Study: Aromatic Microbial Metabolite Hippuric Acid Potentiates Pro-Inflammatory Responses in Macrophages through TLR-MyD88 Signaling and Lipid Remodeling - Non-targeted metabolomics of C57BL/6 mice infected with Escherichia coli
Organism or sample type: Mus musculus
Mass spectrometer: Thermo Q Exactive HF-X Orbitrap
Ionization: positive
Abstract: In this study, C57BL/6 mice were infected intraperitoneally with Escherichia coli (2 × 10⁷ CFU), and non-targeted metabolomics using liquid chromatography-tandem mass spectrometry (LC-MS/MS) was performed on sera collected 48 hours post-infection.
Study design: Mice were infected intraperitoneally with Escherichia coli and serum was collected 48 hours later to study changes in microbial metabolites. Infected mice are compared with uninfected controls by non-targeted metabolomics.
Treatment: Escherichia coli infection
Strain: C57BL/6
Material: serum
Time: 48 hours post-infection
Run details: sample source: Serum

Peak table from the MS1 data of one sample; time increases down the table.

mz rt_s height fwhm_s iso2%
204.087 170 5.6e5 7 -
205.098 170 5.3e5 10 -
286.202 170 5.2e5 6 -
179.143 170 4.1e5 8 -
216.087 170 4.0e5 4 -
570.357 170 3.5e5 27 -
198.113 170 3.5e5 26 -
207.175 170 3.3e5 8 -
124.040 171 3.3e6 6 -
247.129 171 1.9e6 4 -
243.098 171 1.7e6 4 -
283.167 171 1.1e6 7 -
174.077 171 6.4e5 4 -
126.067 171 5.7e5 16 -
148.097 171 4.1e5 8 -
177.087 172 2.1e6 6 -
154.098 172 1.5e6 4 -
543.039 172 1.3e6 13 -
116.071 172 1.2e6 31 -
206.103 172 8.9e5 6 -
125.071 172 7.5e5 10 -
332.244 172 7.1e5 7 -
167.074 172 6.8e5 8 -
164.092 172 6.3e5 6 -
224.059 172 6.2e5 4 -
135.117 172 4.2e5 18 -
158.082 173 6.0e6 4 -
226.144 173 1.7e6 7 -
222.080 173 1.5e6 7 -
231.142 173 1.4e6 8 -
276.108 173 1.3e6 4 -
195.077 173 9.1e5 6 -
263.103 173 9.0e5 6 -
545.036 173 7.2e5 12 -
269.139 173 5.6e5 6 -
120.045 173 4.9e5 7 -
160.043 173 4.7e5 8 -
153.128 173 4.6e5 10 -
180.160 173 3.8e5 134 -
279.134 173 3.3e5 12 -
307.021 173 2.8e5 9 -
248.168 174 4.3e6 10 -
219.080 174 1.2e6 7 -
140.071 174 9.4e5 7 -
98.060 174 6.4e5 9 -
139.112 174 2.8e5 19 -
180.066 175 1.5e6 9 -
109.032 175 8.6e5 7 -
366.168 175 7.7e5 10 -
259.093 175 7.6e5 8 -
330.171 175 3.6e5 112 -
83.049 175 2.8e5 13 -
299.085 175 2.7e5 7 -
236.113 175 2.7e5 110 -
199.056 175 2.4e5 20 -
277.104 177 3.3e6 7 -
130.066 178 2.0e6 8 -
260.186 178 1.7e6 10 -
144.983 178 1.1e6 129 -
294.130 178 7.2e5 7 -
496.362 178 3.8e5 15 -
380.167 178 3.2e5 6 -
171.138 178 2.6e5 16 -
206.082 179 5.2e6 8 -
233.093 179 4.1e6 8 -
223.108 179 3.9e5 9 -
160.076 179 3.4e5 7 -
139.051 180 5.8e5 17 -
213.094 180 3.4e5 10 -
195.085 180 2.7e5 26 -
306.137 180 2.5e5 10 -
100.076 181 1.5e6 26 -
380.257 181 8.4e5 18 -
182.049 181 5.0e5 13 -
151.062 182 3.1e6 8 -
154.070 182 3.0e6 8 -
160.097 182 1.0e6 17 -
124.087 182 9.8e5 11 -
119.090 182 5.0e5 40 -
175.108 182 3.2e5 10 -
112.076 182 3.1e5 16 -
332.186 182 2.9e5 114 -
170.093 182 2.7e5 10 -
217.119 183 6.0e6 10 -
142.087 183 3.0e6 10 -
215.103 183 3.6e5 18 -
436.161 184 4.9e5 13 -
302.124 184 3.3e5 4 -
177.113 184 2.8e5 66 -
213.095 184 2.7e5 11 -
53.025 184 2.7e5 12 -
102.055 185 6.7e5 17 -
199.108 185 4.1e5 20 -
135.102 187 5.3e6 18 -
192.066 187 2.4e6 9 -
146.060 187 1.5e6 10 -
196.081 187 3.7e5 108 -
212.109 187 3.1e5 11 -
234.134 188 2.3e6 120 -
212.090 188 5.3e5 19 -
176.092 189 1.1e6 17 -
145.061 189 5.0e5 13 -
132.066 190 4.2e6 12 -
75.056 190 3.9e5 47 -
90.055 191 1.1e6 16 -
382.272 191 5.3e5 27 -
176.038 191 3.1e5 16 -
304.212 192 4.3e5 15 -
283.141 192 3.0e5 16 -
111.054 194 3.5e6 16 -
246.171 194 1.3e6 13 -
124.086 194 5.9e5 43 -
113.071 194 3.4e5 12 -
205.087 194 2.7e5 83 -
119.050 194 2.6e5 13 -
327.156 194 2.5e5 16 -
182.082 196 1.6e6 12 -
178.087 196 1.1e6 11 -
136.076 197 4.1e6 11 -
165.055 197 5.0e5 11 -
202.108 198 2.0e6 17 -
242.100 198 1.4e6 15 -
240.072 198 1.1e6 12 -
245.150 198 5.0e5 70 -
117.055 198 3.8e5 16 -
323.182 198 3.3e5 16 -
331.155 198 2.8e5 7 -
168.033 199 1.6e6 11 -
332.152 199 1.2e6 10 -
246.115 199 6.6e5 15 -
195.088 199 6.3e5 109 -
55.029 199 5.4e5 15 -
220.112 199 4.3e5 13 -
324.092 199 4.1e5 15 -
55.029 199 4.1e5 15 -
81.034 199 3.8e5 9 -
123.044 199 3.7e5 16 -
245.027 199 3.0e5 11 -
113.035 200 2.6e6 13 -
184.097 200 9.2e5 16 -
203.103 200 4.4e5 17 -
229.082 200 2.9e5 9 -
130.087 201 1.5e6 12 -
190.015 201 4.9e5 11 -
126.022 202 1.2e6 13 -
160.061 202 7.8e5 17 -
266.099 202 3.3e5 10 -
168.124 203 5.7e6 9 -
137.046 203 2.7e5 19 -
186.086 205 3.6e6 13 -
249.072 205 9.1e5 15 -
203.111 206 4.5e5 26 -
318.136 206 2.6e5 17 -
86.060 207 3.7e6 7 -
173.067 207 2.8e5 16 -
396.169 207 2.7e5 28 -
212.059 208 4.9e5 15 -
222.080 208 4.1e5 28 -
220.137 210 1.3e6 21 -
286.311 210 4.6e5 37 -
154.062 210 4.5e5 12 -
286.104 210 4.3e5 12 -
146.082 212 5.9e6 10 -
87.056 212 2.5e5 103 -
240.102 214 4.5e5 18 -
171.150 215 3.9e6 26 -
151.062 215 1.1e6 17 -
283.104 215 4.4e5 15 -
383.218 215 3.5e5 110 -
227.103 216 2.9e5 72 -
162.077 218 4.6e6 9 -
140.035 218 1.0e6 13 -
120.066 218 8.9e5 16 -
122.024 218 3.6e5 13 -
128.071 218 3.3e5 33 -
139.051 219 5.5e6 27 -
156.066 223 3.3e5 13 -
208.064 223 2.5e5 17 -
131.071 224 9.0e5 12 -
289.140 224 8.0e5 22 -
113.060 224 7.2e5 30 -
264.125 224 5.0e5 13 -
174.077 224 4.7e5 22 -
107.071 224 3.6e5 116 -
320.244 225 3.0e5 25 -
233.114 226 2.4e5 16 -
377.146 226 2.4e5 25 -
152.038 227 7.3e5 12 -
245.096 227 7.1e5 11 -
139.043 227 4.4e5 17 -
72.045 227 3.3e5 12 -
134.027 227 3.1e5 12 -
173.081 228 8.6e5 199 -
232.155 229 5.3e6 21 -
218.111 229 3.2e5 67 -
135.102 230 5.8e6 82 -
194.049 230 2.7e6 14 -
61.040 230 1.8e6 95 -
327.009 230 4.3e5 123 -
256.166 234 4.4e5 134 -
257.114 235 1.3e6 21 -
217.108 237 2.9e6 215 -
204.087 237 3.7e5 17 -
166.108 237 3.4e5 17 -
141.066 238 4.2e6 5 -
315.159 238 3.6e5 28 -
215.140 239 4.9e5 13 -
338.342 239 4.2e5 118 -
124.087 239 2.4e5 9 -
268.105 241 2.6e6 18 -
257.150 241 3.2e5 112 -
64.016 241 2.6e5 123 -
104.107 242 3.1e6 4 -
175.108 242 1.2e6 12 -
136.062 242 4.7e5 17 -
168.123 243 5.6e6 6 -
53.023 243 5.9e5 108 -
160.134 243 4.1e5 22 -
110.022 243 3.7e5 13 -
259.079 244 1.6e6 15 -
141.019 244 8.8e5 12 -
254.124 244 7.1e5 12 -
53.024 244 4.7e5 109 -
162.072 244 3.6e5 8 -
213.095 244 3.5e5 67 -
258.109 244 3.3e5 19 -
131.042 244 2.9e5 8 -
184.059 245 1.8e6 15 -
131.048 245 3.7e5 10 -
159.029 245 3.2e5 9 -
266.135 246 2.4e6 16 -
212.103 246 2.2e6 8 -
113.035 246 8.0e5 15 -
112.051 246 6.6e5 18 -
153.027 246 3.4e5 17 -
267.172 246 3.3e5 89 -
104.107 247 3.5e6 7 -
73.065 247 1.2e6 137 -
163.072 247 6.2e5 15 -
186.077 247 4.6e5 17 -
180.098 247 4.5e5 11 -
265.140 247 3.8e5 13 -
365.233 247 2.9e5 20 -
185.054 248 1.6e6 15 -
132.043 248 2.8e5 12 -
231.098 250 5.1e5 13 -
60.045 250 3.0e5 73 -
267.138 250 3.0e5 18 -
333.177 250 2.5e5 20 -
153.066 251 3.7e6 19 -
541.265 251 3.7e5 20 -
332.092 251 2.8e5 13 -
147.081 251 2.4e5 88 -
114.062 252 5.3e5 7 -
212.091 252 3.5e5 6 -
142.063 252 2.6e5 19 -
276.131 253 1.2e6 15 -
210.134 253 9.5e5 21 -
114.076 253 4.1e5 8 -
168.123 254 5.7e6 10 -
95.061 254 3.5e6 18 -
136.087 254 5.5e5 15 -
117.091 254 3.7e5 118 -
300.199 255 2.7e5 11 -
431.098 255 2.4e5 13 -
115.064 256 3.6e6 9 -
345.087 256 7.8e5 18 -
181.086 256 3.8e5 26 -
352.198 256 3.6e5 16 -
136.049 256 3.3e5 18 -
275.135 256 2.7e5 18 -
244.105 256 2.7e5 12 -
227.126 257 4.3e6 12 -
325.155 257 1.2e6 17 -
242.114 257 8.8e5 36 -
307.108 257 5.5e5 12 -
297.112 257 4.7e5 25 -
118.050 258 5.5e6 19 -
141.114 258 5.1e6 15 -
241.108 258 5.3e5 17 -
113.713 258 2.4e5 15 -
115.064 260 3.3e6 9 -
146.118 260 3.8e5 28 -
100.040 260 3.2e5 31 -
114.421 261 2.6e5 19 -
210.115 262 3.6e6 7 -
268.157 262 3.5e5 25 -
142.117 262 3.3e5 116 -
314.088 262 2.7e5 17 -
173.165 262 2.7e5 118 -
126.067 263 1.5e6 24 -
181.053 263 1.3e6 21 -
76.040 263 1.3e6 30 -
209.119 263 9.0e5 16 -
216.031 263 3.0e5 27 -
101.041 264 9.9e5 14 -
193.088 264 7.0e5 12 -
114.077 264 5.6e5 6 -
420.320 264 4.1e5 150 -
276.181 264 3.8e5 24 -
111.056 264 3.5e5 96 -
157.067 264 3.0e5 17 -
243.685 264 2.6e5 8 -
310.148 264 2.4e5 13 -
210.115 265 4.3e6 7 3
142.068 265 3.0e5 12 -
208.099 265 2.9e5 26 -
114.057 266 8.5e5 7 -
163.076 266 4.1e5 43 -
114.076 267 4.1e5 9 -
354.174 267 3.6e5 12 -
127.056 267 3.5e5 16 -
253.145 269 1.2e6 15 -
114.069 269 8.9e5 12 -
236.118 269 6.6e5 15 -
138.055 269 4.6e5 36 -
219.104 269 4.1e5 14 -
358.115 269 3.5e5 16 -
105.070 269 2.4e5 28 -
254.141 270 5.1e6 15 -
237.115 270 3.0e6 15 -
340.178 270 5.6e5 15 -
228.233 270 3.1e5 35 -
381.174 270 2.6e5 12 -
154.108 271 4.6e6 8 -
259.096 271 7.6e5 14 -
304.249 271 7.5e5 158 -
206.103 271 4.2e5 20 -
201.093 271 4.0e5 14 -
398.201 271 2.9e5 14 -
257.085 271 2.8e5 17 -
261.121 271 2.5e5 71 -
312.183 272 3.6e5 21 -
141.114 273 5.5e6 18 -
88.076 273 3.6e6 20 -
83.049 273 1.9e6 14 5
161.093 273 8.5e5 17 -
384.204 273 5.1e5 14 -
212.090 273 4.1e5 21 -
342.203 273 3.1e5 34 -
186.094 273 2.6e5 15 -
191.082 273 2.6e5 14 -
258.082 274 9.1e5 15 -
194.118 274 8.3e5 119 -
160.097 274 5.1e5 16 -
233.114 274 3.2e5 16 -
189.087 274 2.6e5 20 -
114.092 275 6.0e6 26 -
154.108 275 5.0e6 5 -
61.040 275 4.6e6 6 -
104.107 275 3.4e6 15 -
101.060 275 3.4e6 16 -
119.071 275 3.2e6 12 -
281.141 275 3.0e6 12 -
122.082 275 2.3e6 108 -
158.118 275 1.1e6 25 -
138.085 275 9.3e5 12 -
298.167 275 8.7e5 14 -
71.049 275 8.6e5 12 -
280.144 275 6.1e5 12 -
303.123 275 4.5e5 11 -
212.091 275 4.5e5 7 -
263.130 275 4.1e5 11 -
402.141 275 2.9e5 14 -
239.107 277 3.4e6 17 -
252.126 277 4.6e5 14 -
159.063 277 3.4e5 14 -
113.060 277 2.9e5 23 -
112.076 277 2.8e5 16 -
297.171 277 2.7e5 12 -
413.125 277 2.6e5 16 -
146.027 278 3.9e5 64 -
111.067 278 3.8e5 102 -
135.102 279 5.4e6 29 -
121.072 280 4.9e6 3 -
84.045 280 6.8e5 11 -
173.067 280 2.5e5 18 -
197.114 281 5.3e5 7 -
232.130 281 4.0e5 29 -
212.103 281 3.4e5 18 -
215.103 281 2.5e5 16 -
190.083 282 1.3e6 9 -
168.124 283 6.0e6 5 -
85.132 283 1.1e6 5 -
62.037 283 8.6e5 6 -
141.066 284 4.3e6 53 -
218.139 286 2.1e6 29 -
104.107 289 4.8e6 9 -
62.043 290 4.8e6 7 -
127.039 290 2.5e5 18 -
62.037 291 2.6e6 8 -
325.154 295 4.2e5 20 -
78.066 296 8.6e5 23 -
423.184 296 5.2e5 60 -
122.076 297 4.0e6 21 -
121.065 297 2.9e5 15 -
217.105 298 1.7e6 15 -
121.080 298 3.1e5 15 -
194.085 299 1.5e6 18 -
86.097 299 5.2e5 23 -
